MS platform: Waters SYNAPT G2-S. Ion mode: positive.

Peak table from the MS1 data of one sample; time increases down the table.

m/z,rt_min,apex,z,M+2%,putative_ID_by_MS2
778.5350,1.68,8.2e4,1,-,
792.5509,1.68,6.8e4,1,-,
822.5364,1.68,4.9e4,-,-,
794.5641,1.68,2.5e4,-,-,
813.6131,1.68,2.4e4,1,-,
802.5345,1.68,2.4e4,1,-,
824.5546,1.68,2.3e4,-,-,
818.5067,1.68,2.2e4,1,-,
819.5740,1.68,1.5e4,-,-,
649.5167,1.68,1.5e4,-,-,
840.6209,1.68,8.4e3,1,-,
808.5198,1.68,6.5e3,-,-,
758.5669,1.74,5.8e6,1,27,C42H81NO8P+
756.5510,1.74,8.6e5,-,-,
786.5959,1.74,6.1e5,1,12,
796.5232,1.74,1.5e5,-,-,
766.5330,1.74,1.3e5,1,-,
790.5366,1.74,1.1e5,-,-,
768.5503,1.74,1.1e5,-,-,
732.5505,1.74,1.1e5,1,-,
623.5009,1.74,4.9e4,1,-,
770.5644,1.74,4.6e4,-,-,
814.5554,1.74,2.2e4,1,-,
746.5646,1.74,1.9e4,-,-,
794.5070,1.74,1.9e4,1,-,
124.9999,1.74,1.8e4,-,-,
840.5685,1.74,1.3e4,-,-,
842.5854,1.74,7.9e3,-,-,
715.3494,1.74,4.3e3,-,-,
694.4185,1.74,2.8e3,-,-,
496.3383,1.82,3.9e6,-,-,LPC 16:0; C24H50NO7P [M+H]+
184.0733,1.82,5.4e5,1,-,
385.2726,1.82,9.2e4,1,-,
627.5317,1.82,8.8e4,1,13,
518.3205,1.82,5.9e4,-,-,
784.4880,1.82,3.8e4,-,-,
625.5154,1.82,3.5e4,-,-,
599.5011,1.82,3.2e4,1,-,
806.4208,1.82,3.0e4,-,-,
337.2732,1.82,3.0e4,-,-,
339.2885,1.82,2.6e4,-,-,
133.0861,1.82,1.7e4,-,-,
478.2935,1.82,1.5e4,-,-,
836.5390,1.82,1.4e4,-,-,
606.3710,1.82,9.1e3,-,-,
650.3939,1.82,7.5e3,-,-,
830.5128,1.82,7.2e3,-,-,
810.5219,1.82,4.3e3,-,-,
627.2963,1.82,3.7e3,-,-,
671.3221,1.82,3.5e3,-,-,
834.5151,1.82,2.7e3,-,-,
277.1045,1.89,1.6e4,-,-,
305.1565,1.89,8.0e3,-,-,
261.1307,1.97,8.5e3,-,-,
497.3034,1.97,4.2e3,-,-,
473.2628,1.97,2.4e3,-,-,
430.2426,1.97,2.3e3,-,-,
309.2170,1.97,1.7e3,-,-,
514.2814,2.03,4.8e3,-,-,
153.0661,2.09,3.6e3,-,-,
136.0395,2.17,8.6e3,-,-,
154.0500,2.17,1.6e3,-,-,
503.3033,2.31,3.0e3,-,-,
653.4144,2.31,2.1e3,-,-,
802.2442,2.31,2.0e3,-,-,
740.4611,2.37,4.8e3,1,-,
849.4408,2.37,3.8e3,-,-,
849.4469,2.45,4.4e3,-,-,
785.4893,2.45,2.2e3,-,-,
799.5409,2.45,1.9e3,-,-,
577.5208,2.45,1.5e3,-,-,
751.2299,2.51,1.6e3,1,-,
801.2465,2.57,4.1e3,-,-,
448.3417,2.57,2.0e3,-,-,
305.3027,2.65,3.8e3,-,-,
319.1148,2.65,3.4e3,1,-,
424.3407,2.65,1.6e3,-,-,
599.3788,2.65,1.6e3,-,-,
781.1474,2.71,2.4e3,-,-,
580.3598,2.71,1.6e3,-,-,
464.2792,2.79,1.5e4,-,-,C26H42NO4S+
150.0552,2.79,2.8e3,-,-,
482.2939,2.79,2.0e3,-,-,
167.0829,2.79,1.6e3,-,-,
590.1940,2.79,1.6e3,-,-,
169.1337,2.85,4.3e3,-,-,
181.1699,2.85,1.7e3,-,-,
606.2929,2.93,6.3e3,1,-,
582.2927,2.93,5.9e3,1,-,
779.1490,2.93,3.1e3,-,-,
500.2939,2.99,2.9e3,-,-,
780.1488,2.99,2.9e3,-,-,
566.3192,2.99,2.5e3,1,-,
518.3020,2.99,2.1e3,-,-,
707.1282,2.99,1.5e3,-,-,
568.3372,3.05,4.7e4,1,12,LPC 22:6; C30H50NO7P [M+H]+
544.3372,3.05,4.4e4,1,27,C28H50NO7P [M+H]+
705.1287,3.05,3.1e3,-,-,
137.0458,3.05,2.2e3,-,-,
332.3307,3.13,2.9e4,-,-,
590.3193,3.13,2.2e3,1,-,
542.3204,3.19,8.3e3,1,-,
502.3266,3.19,2.2e3,1,-,
564.2454,3.19,1.6e3,1,-,
504.3426,3.19,1.5e3,-,-,
520.3375,3.27,1.0e5,1,-,LPC 18:2; C26H50NO7P [M+H]+
524.3688,3.27,7.0e4,1,6,LPC 18:0; C26H54NO7P [M+H]+
522.3526,3.27,6.0e4,1,-,
184.0733,3.27,2.7e4,1,-,
502.2904,3.27,1.3e4,1,12,
526.2905,3.27,1.2e4,1,-,
558.2933,3.27,1.2e4,1,-,
361.2730,3.27,9.0e3,1,-,
560.3073,3.27,7.2e3,1,-,
562.3240,3.27,7.1e3,1,12,
385.2726,3.27,6.5e3,1,-,
226.1799,3.27,3.4e3,-,-,
540.2464,3.27,2.7e3,-,-,
706.1293,3.27,1.9e3,-,-,
125.0000,3.27,1.7e3,-,-,
548.3670,3.27,1.6e3,-,-,
510.3527,3.33,4.0e3,1,-,
337.2732,3.33,2.0e3,-,-,
442.3510,3.33,1.9e3,-,-,
440.3356,3.33,1.6e3,-,-,
496.3379,3.41,3.9e5,1,4,LPC 16:0; C24H50NO7P [M+H]+
480.2761,3.41,1.1e5,1,8,
534.2933,3.41,3.3e4,1,11,
518.3188,3.41,1.7e4,1,-,
478.3274,3.41,7.1e3,1,13,
104.1070,3.41,5.5e3,-,-,
515.2835,3.41,1.7e3,-,-,
361.3650,3.41,1.6e3,-,-,
532.2785,3.41,1.5e3,-,-,
506.3583,3.41,1.5e3,-,-,
494.3222,3.47,1.1e4,1,-,
500.2856,3.47,5.2e3,1,-,
497.3023,3.47,4.1e3,-,-,
528.3037,3.47,2.2e3,-,-,
223.1479,3.47,1.6e3,-,-,
209.1538,3.53,2.2e3,-,-,
478.2907,3.53,2.1e3,1,-,
535.3302,3.53,1.9e3,-,-,
627.5318,3.62,7.9e3,1,-,
482.3217,3.62,5.4e3,1,-,
625.5161,3.62,2.5e3,1,-,
225.1627,3.62,1.5e3,-,-,
550.6257,3.62,1.5e3,-,-,
482.3583,3.68,1.7e3,-,-,
310.2004,3.68,1.5e3,-,-,
333.3339,3.76,7.5e3,-,-,
480.3072,3.76,5.0e3,1,-,
268.1037,3.82,5.2e4,1,-,
136.0620,3.82,4.2e4,1,-,C5H6N5+
454.2915,3.82,7.7e3,1,-,
114.0664,3.82,4.4e3,-,-,
599.5007,3.82,3.0e3,1,-,
436.2805,3.82,2.3e3,1,-,
313.2733,3.82,2.1e3,1,-,
514.5326,3.82,1.6e3,-,-,
360.3618,3.90,5.3e3,-,-,
801.2444,3.90,4.3e3,-,-,
142.0862,3.90,2.2e3,-,-,
592.2082,3.96,1.9e4,-,-,
302.1958,3.96,7.8e3,1,-,
594.2080,3.96,4.2e3,1,-,
267.0586,3.96,2.8e3,-,-,
283.0320,3.96,1.8e3,-,-,
356.9638,3.96,1.6e3,-,-,
113.0348,4.01,2.3e3,-,-,
820.3034,4.01,2.1e3,1,-,
240.2686,4.01,1.7e3,-,-,
305.0140,4.01,1.6e3,-,-,
576.2342,4.15,1.3e4,1,15,
593.2113,4.15,5.1e3,-,-,
560.2604,4.15,3.0e3,1,-,
254.1173,4.15,2.1e3,-,-,
465.2636,4.15,1.6e3,-,-,
462.2657,4.24,1.4e5,1,8,
516.2970,4.24,4.6e4,1,12,C26H46NO7S+
498.2865,4.24,4.5e4,1,-,
533.3234,4.24,3.3e4,1,8,
554.2523,4.24,3.0e4,1,19,
337.2520,4.24,2.1e4,1,4,
319.2413,4.24,1.1e4,1,-,
538.2781,4.24,1.0e4,1,12,C26H45NNaO7S+
227.1429,4.24,3.0e3,-,-,
183.1166,4.24,2.2e3,-,-,
429.2389,4.24,2.0e3,-,-,
199.1479,4.24,1.9e3,-,-,
520.2673,4.24,1.8e3,-,-,
141.0700,4.24,1.7e3,-,-,
536.2423,4.24,1.6e3,1,-,
293.2260,4.24,1.5e3,-,-,
209.1322,4.29,7.1e3,1,-,
165.0697,4.29,1.8e3,-,-,
128.0622,4.29,1.7e3,-,-,
652.3342,4.43,1.4e4,1,13,
707.1249,4.43,1.6e3,-,-,
137.0462,4.49,8.2e5,1,-,
